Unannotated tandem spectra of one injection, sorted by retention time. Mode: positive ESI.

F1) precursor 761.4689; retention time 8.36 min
95.0856 [0.096]
107.0897 [0.094]
109.1034 [0.112]
121.1005 [0.101]
133.0990 [0.151]
149.1338 [0.140]
173.1288 [0.095]
181.0881 [0.113]
184.0731 [0.595]
195.1384 [0.145]
217.1567 [0.091]
269.1737 [0.176]
275.1929 [0.122]
307.2278 [1.000]
308.2265 [0.183]
335.2562 [0.134]
403.2809 [0.110]
413.2120 [0.124]
501.3570 [0.378]
502.3601 [0.097]
541.3915 [0.139]
542.3876 [0.095]

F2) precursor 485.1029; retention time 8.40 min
100.0772 [0.436]
155.0001 [0.344]
160.0325 [0.370]
165.0888 [0.352]
187.0414 [0.489]
188.0718 [0.344]
209.0766 [0.793]
219.0403 [0.375]
223.0577 [0.454]
225.0492 [1.000]
226.0434 [0.511]
227.0361 [0.555]
228.0372 [0.414]
237.0965 [0.401]
283.0484 [0.383]
283.2601 [0.401]
287.0075 [0.388]
299.0579 [0.498]
301.0598 [0.894]
302.0650 [0.405]
321.2726 [0.881]
483.3311 [0.590]

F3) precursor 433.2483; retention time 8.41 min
121.0995 [0.071]
122.0742 [0.046]
147.0784 [0.046]
151.0746 [1.000]
152.0791 [0.281]
156.0917 [0.054]
165.0932 [0.240]
191.1075 [0.055]
215.1747 [0.062]
221.1192 [0.083]
255.2133 [0.057]
291.2195 [0.048]
373.2332 [0.241]

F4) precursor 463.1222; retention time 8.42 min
164.0833 [0.051]
165.0900 [0.296]
166.0958 [0.118]
167.0520 [0.113]
191.1053 [0.048]
203.1074 [0.291]
207.0293 [0.121]
223.0631 [0.484]
224.0643 [0.090]
225.0431 [1.000]
226.0437 [0.186]
227.0415 [0.069]
229.1230 [0.076]
281.0520 [0.152]
283.0300 [0.101]
285.0107 [0.145]
286.0094 [0.056]
299.0611 [0.989]
300.0630 [0.230]
301.0571 [0.145]
355.0681 [0.067]
444.3557 [0.052]

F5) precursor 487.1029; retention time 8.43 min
112.0835 [0.032]
153.0840 [0.037]
162.0900 [0.031]
178.0516 [0.048]
187.0362 [0.033]
321.2785 [0.066]
484.3511 [0.050]
485.1118 [0.418]
485.2665 [0.059]
485.3599 [1.000]

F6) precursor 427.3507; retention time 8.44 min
95.0844 [0.076]
113.0546 [0.050]
135.0811 [0.050]
145.1025 [0.053]
147.1159 [0.053]
163.1101 [0.047]
165.0897 [1.000]
166.0978 [0.115]
175.1111 [0.052]
177.1630 [0.052]
189.0911 [0.233]
189.1300 [0.083]
190.0964 [0.133]
191.1056 [0.063]
203.1054 [0.889]
204.1117 [0.133]
205.1210 [0.062]
217.1231 [0.188]
231.1362 [0.062]
245.1497 [0.050]
367.2196 [0.054]
427.3548 [0.117]

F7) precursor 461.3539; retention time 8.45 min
151.0723 [0.092]
165.0902 [1.000]
166.0974 [0.105]
177.0889 [0.137]
178.1004 [0.149]
179.0704 [0.122]
189.0894 [0.115]
203.1065 [0.726]
204.1119 [0.146]
205.1180 [0.090]
217.1221 [0.086]
223.0631 [0.327]
225.0438 [0.459]
226.0461 [0.112]
229.1234 [0.223]
231.1364 [0.138]
281.0515 [0.078]
283.0287 [0.110]
285.0154 [0.097]
299.0633 [0.484]
300.0640 [0.163]
444.3584 [0.084]

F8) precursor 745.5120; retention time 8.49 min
119.0825 [0.015]
125.0201 [0.040]
145.1031 [0.016]
153.0974 [0.010]
184.0704 [0.017]
275.2336 [0.023]
316.2325 [0.011]
333.2396 [0.041]
334.2424 [0.012]
350.1967 [0.011]
375.2506 [1.000]
375.3199 [0.016]
376.2576 [0.204]
377.2563 [0.038]
393.2607 [0.893]
394.2661 [0.209]
395.2652 [0.042]
743.4246 [0.011]

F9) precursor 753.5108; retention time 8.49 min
101.0624 [0.013]
113.0629 [0.017]
125.0200 [0.041]
184.0724 [0.055]
191.0487 [0.015]
197.0812 [0.017]
351.1599 [0.014]
357.9713 [0.014]
374.2622 [0.020]
374.3057 [0.021]
375.1966 [0.044]
375.2497 [1.000]
376.2520 [0.199]
377.2610 [0.016]
399.1942 [0.016]
399.2547 [0.013]
401.2660 [0.904]
402.2680 [0.222]
403.2043 [0.019]
403.2813 [0.075]
404.2758 [0.018]
488.7441 [0.014]

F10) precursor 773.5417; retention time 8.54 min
184.0698 [0.020]
215.1746 [0.019]
249.1367 [0.018]
307.2297 [0.035]
332.1712 [0.020]
333.2401 [0.032]
363.2084 [0.020]
379.0562 [0.018]
391.1782 [0.017]
393.1916 [0.039]
393.2594 [1.000]
394.2630 [0.262]
395.1013 [0.017]
395.2642 [0.033]
396.2668 [0.022]
401.2754 [0.053]
403.2220 [0.026]
403.2812 [0.771]
404.2857 [0.155]
405.2860 [0.049]
595.3871 [0.027]
596.4026 [0.029]

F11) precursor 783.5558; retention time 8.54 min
184.0735 [0.261]
185.0736 [0.023]
401.2617 [0.039]
402.2763 [0.014]
403.2820 [1.000]
404.2848 [0.244]
405.2876 [0.043]

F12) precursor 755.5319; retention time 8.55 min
125.0188 [0.027]
133.1041 [0.027]
149.1344 [0.031]
165.0895 [0.035]
184.0741 [0.325]
237.0772 [0.032]
293.1535 [0.028]
295.1133 [0.032]
375.2512 [1.000]
376.2522 [0.308]
377.1560 [0.027]
377.2575 [0.027]
401.2625 [0.085]
402.2793 [0.047]
403.2322 [0.037]
403.2817 [0.930]
404.2834 [0.105]
405.2885 [0.030]

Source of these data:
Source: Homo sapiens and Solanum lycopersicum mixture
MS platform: maXis
Run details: extract: 70/30 methanol/water, SPE Oasis HLB; material: mixture of human serum (NIST SRM 1950), human fecal extracts and tomato seedling extract; serum percent: 20
Study: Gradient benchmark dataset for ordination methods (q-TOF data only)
